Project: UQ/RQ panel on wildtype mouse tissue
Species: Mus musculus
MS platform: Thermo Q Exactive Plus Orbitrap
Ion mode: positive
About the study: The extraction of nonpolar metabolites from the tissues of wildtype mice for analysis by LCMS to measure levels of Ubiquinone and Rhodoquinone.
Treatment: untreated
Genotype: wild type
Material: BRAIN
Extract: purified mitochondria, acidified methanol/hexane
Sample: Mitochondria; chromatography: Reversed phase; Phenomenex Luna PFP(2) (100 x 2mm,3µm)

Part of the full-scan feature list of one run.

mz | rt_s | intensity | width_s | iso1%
835.519 | 648 | 2.6e4 | 3 | -
856.487 | 648 | 2.5e4 | 1 | -
926.517 | 649 | 2.3e4 | 1 | -
773.584 | 649 | 3.6e4 | 11 | -
857.508 | 649 | 2.4e4 | 15 | -
733.546 | 649 | 5.0e4 | 3 | -
908.646 | 649 | 3.3e4 | 5 | -
934.550 | 649 | 3.2e4 | 11 | 53
834.257 | 650 | 3.4e4 | 11 | -
833.245 | 650 | 4.0e4 | 74 | -
882.488 | 650 | 5.4e4 | 44 | -
804.587 | 650 | 5.1e4 | 26 | 52
908.609 | 651 | 3.1e4 | 1 | -
855.570 | 651 | 2.3e4 | 4 | -
908.646 | 652 | 2.9e4 | 1 | -
748.809 | 652 | 2.5e4 | 9 | -
835.517 | 652 | 3.1e4 | 3 | -
824.457 | 652 | 2.7e4 | 19 | -
805.587 | 652 | 2.5e4 | 2 | -
826.562 | 653 | 2.9e4 | 8 | -
797.587 | 653 | 8.2e4 | 3 | -
854.591 | 653 | 3.1e4 | 3 | -
703.564 | 653 | 3.4e4 | 6 | -
744.572 | 653 | 5.5e4 | 2 | 50
798.531 | 654 | 3.7e4 | 3 | -
851.476 | 654 | 3.0e4 | 6 | -
880.472 | 654 | 5.2e4 | 2 | -
965.489 | 654 | 3.1e4 | 10 | -
890.452 | 654 | 3.0e4 | 10 | -
849.457 | 654 | 2.9e4 | 15 | -
828.454 | 655 | 3.0e4 | 6 | -
939.459 | 655 | 2.9e4 | 18 | -
886.561 | 655 | 5.8e4 | 2 | -
798.541 | 655 | 3.2e4 | 2 | -
820.464 | 655 | 2.4e4 | 2 | -
907.596 | 655 | 6.6e4 | 3 | -
759.579 | 655 | 2.9e4 | 1 | -
745.577 | 655 | 2.5e4 | 3 | -
841.584 | 655 | 2.7e4 | 2 | -
867.452 | 656 | 4.1e4 | 9 | -
892.450 | 656 | 3.9e4 | 3 | -
940.473 | 656 | 2.4e4 | 9 | -
875.471 | 657 | 3.1e4 | 20 | -
854.592 | 657 | 2.4e4 | 2 | -
840.431 | 657 | 2.3e4 | 10 | -
797.582 | 657 | 7.3e4 | 1 | -
848.455 | 657 | 4.9e4 | 15 | -
870.444 | 657 | 4.1e4 | 8 | -
967.483 | 657 | 3.7e4 | 8 | 63
820.455 | 657 | 3.2e4 | 6 | -
824.453 | 657 | 4.2e4 | 9 | 51
708.502 | 657 | 2.9e4 | 19 | -
797.590 | 657 | 7.5e4 | 6 | -
907.596 | 657 | 6.5e4 | 1 | -
745.574 | 658 | 2.7e4 | 2 | -
828.459 | 658 | 2.7e4 | 4 | -
868.447 | 658 | 6.1e4 | 9 | -
832.459 | 658 | 5.1e4 | 6 | 53
943.484 | 658 | 1.0e5 | 9 | -
846.452 | 658 | 3.3e4 | 6 | -
947.491 | 658 | 2.7e4 | 3 | -
945.486 | 658 | 7.1e4 | 9 | -
822.452 | 658 | 4.8e4 | 7 | 59
872.437 | 658 | 2.8e4 | 7 | 55
854.570 | 658 | 2.4e4 | 3 | -
826.576 | 658 | 2.3e4 | 1 | -
944.485 | 659 | 6.6e4 | 12 | -
808.467 | 659 | 5.1e4 | 7 | 39
773.520 | 659 | 4.6e4 | 1 | -
834.255 | 659 | 3.4e4 | 2 | -
780.443 | 659 | 4.6e4 | 8 | 74
949.504 | 659 | 2.8e4 | 2 | -
847.451 | 659 | 2.4e4 | 4 | -
830.451 | 659 | 8.4e4 | 8 | 70
892.448 | 659 | 4.5e4 | 7 | 80
823.445 | 659 | 2.9e4 | 3 | -
917.458 | 659 | 2.6e4 | 10 | -
880.502 | 659 | 4.5e4 | 12 | -
750.645 | 659 | 4.0e4 | 3 | -
915.435 | 659 | 2.7e4 | 4 | -
839.541 | 660 | 4.8e4 | 2 | -
869.446 | 660 | 4.6e4 | 9 | -
946.489 | 660 | 4.0e4 | 9 | 64
803.440 | 660 | 3.0e4 | 2 | -
842.436 | 660 | 2.7e4 | 6 | 67
913.568 | 660 | 3.0e4 | 2 | -
835.635 | 660 | 4.5e4 | 5 | -
844.441 | 660 | 3.3e4 | 9 | -
773.532 | 660 | 5.2e4 | 3 | -
841.572 | 660 | 2.6e4 | 3 | -
798.550 | 660 | 3.8e4 | 7 | -
824.442 | 660 | 3.1e4 | 2 | -
854.592 | 661 | 3.3e4 | 3 | -
807.467 | 661 | 4.2e4 | 2 | -
846.444 | 661 | 2.8e4 | 2 | -
915.449 | 661 | 2.3e4 | 5 | -
834.260 | 661 | 3.1e4 | 2 | -
893.462 | 661 | 2.9e4 | 1 | -
804.569 | 662 | 4.1e4 | 12 | -
913.595 | 662 | 3.5e4 | 4 | -
894.448 | 662 | 2.6e4 | 2 | -
880.596 | 662 | 4.2e4 | 4 | -
832.467 | 662 | 3.3e4 | 1 | -
846.464 | 662 | 2.6e4 | 4 | -
822.444 | 662 | 2.6e4 | 2 | -
773.517 | 662 | 6.2e4 | 3 | -
773.533 | 663 | 5.9e4 | 2 | -
844.440 | 663 | 2.6e4 | 2 | -
824.432 | 663 | 2.5e4 | 1 | -
704.555 | 663 | 2.7e4 | 2 | -
927.522 | 663 | 2.6e4 | 6 | -
891.611 | 663 | 2.2e4 | 1 | -
824.446 | 663 | 2.5e4 | 1 | -
759.578 | 664 | 3.3e4 | 1 | -
835.497 | 664 | 3.1e4 | 9 | -
822.455 | 664 | 2.3e4 | 4 | -
869.438 | 664 | 2.7e4 | 1 | -
870.438 | 664 | 2.7e4 | 1 | -
804.457 | 664 | 5.0e4 | 23 | -
804.594 | 665 | 4.1e4 | 2 | -
856.486 | 665 | 2.9e4 | 15 | -
802.435 | 665 | 3.3e4 | 6 | -
841.577 | 665 | 3.1e4 | 8 | -
805.571 | 665 | 2.4e4 | 30 | -
797.574 | 665 | 6.8e4 | 3 | -
822.627 | 665 | 3.9e4 | 5 | -
805.457 | 665 | 3.6e4 | 7 | -
824.457 | 665 | 3.0e4 | 1 | -
882.493 | 665 | 5.0e4 | 27 | -
798.540 | 665 | 3.8e4 | 4 | -
745.577 | 666 | 2.8e4 | 8 | -
824.439 | 666 | 2.4e4 | 1 | -
704.554 | 666 | 2.6e4 | 3 | 47
789.509 | 666 | 4.8e4 | 4 | -
824.445 | 667 | 3.1e4 | 1 | -
852.500 | 667 | 2.3e4 | 2 | -
897.473 | 667 | 2.3e4 | 1 | -
842.588 | 667 | 3.1e4 | 14 | -
927.520 | 668 | 3.1e4 | 1 | -
788.500 | 668 | 6.5e4 | 4 | -
803.451 | 668 | 2.7e4 | 7 | -
891.617 | 668 | 2.3e4 | 3 | -
745.579 | 668 | 2.3e4 | 2 | -
798.536 | 668 | 3.9e4 | 4 | -
804.592 | 669 | 4.8e4 | 7 | -
880.501 | 669 | 4.5e4 | 5 | -
834.258 | 669 | 3.2e4 | 7 | -
927.527 | 669 | 3.1e4 | 3 | -
835.644 | 669 | 3.6e4 | 1 | -
875.479 | 670 | 3.1e4 | 12 | -
884.536 | 670 | 2.9e4 | 2 | -
824.459 | 670 | 2.7e4 | 1 | -
802.452 | 670 | 2.5e4 | 1 | -
703.561 | 670 | 2.7e4 | 19 | -
949.517 | 670 | 3.2e4 | 13 | -
785.594 | 671 | 3.2e4 | 1 | -
708.503 | 671 | 2.7e4 | 15 | -
745.584 | 671 | 2.6e4 | 2 | -
789.508 | 671 | 4.1e4 | 14 | -
835.645 | 671 | 3.7e4 | 3 | -
841.576 | 671 | 3.1e4 | 11 | -
803.443 | 671 | 2.5e4 | 1 | -
834.236 | 671 | 2.5e4 | 1 | -
804.570 | 672 | 4.4e4 | 3 | -
834.493 | 672 | 6.6e4 | 27 | -
797.590 | 672 | 7.0e4 | 10 | -
835.622 | 672 | 3.9e4 | 2 | -
927.522 | 672 | 2.9e4 | 1 | -
856.476 | 672 | 2.9e4 | 5 | -
908.641 | 673 | 4.0e4 | 2 | -
798.542 | 673 | 3.6e4 | 3 | -
826.570 | 673 | 2.3e4 | 2 | -
934.559 | 673 | 2.6e4 | 1 | -
803.449 | 674 | 2.8e4 | 3 | -
834.258 | 674 | 3.1e4 | 5 | -
927.534 | 674 | 2.8e4 | 1 | -
856.472 | 674 | 2.8e4 | 1 | -
908.615 | 674 | 3.4e4 | 30 | -
884.534 | 674 | 3.4e4 | 3 | -
949.507 | 674 | 2.3e4 | 2 | -
880.506 | 675 | 4.1e4 | 5 | -
835.618 | 675 | 3.3e4 | 2 | -
795.572 | 675 | 3.1e4 | 2 | -
856.477 | 675 | 2.9e4 | 7 | -
835.641 | 675 | 4.5e4 | 2 | -
818.605 | 675 | 4.3e4 | 17 | -
965.487 | 676 | 2.6e4 | 6 | -
828.544 | 676 | 5.5e4 | 2 | -
835.621 | 676 | 3.8e4 | 1 | -
927.523 | 676 | 2.9e4 | 10 | -
949.524 | 677 | 2.8e4 | 3 | -
867.449 | 677 | 2.7e4 | 6 | -
785.579 | 677 | 2.7e4 | 1 | -
848.451 | 677 | 2.7e4 | 1 | -
884.539 | 677 | 3.2e4 | 4 | -
868.582 | 678 | 2.6e4 | 10 | -
804.568 | 678 | 4.1e4 | 2 | -
864.612 | 678 | 2.3e4 | 2 | -
898.730 | 678 | 2.7e4 | 3 | -
826.557 | 679 | 2.3e4 | 4 | 70
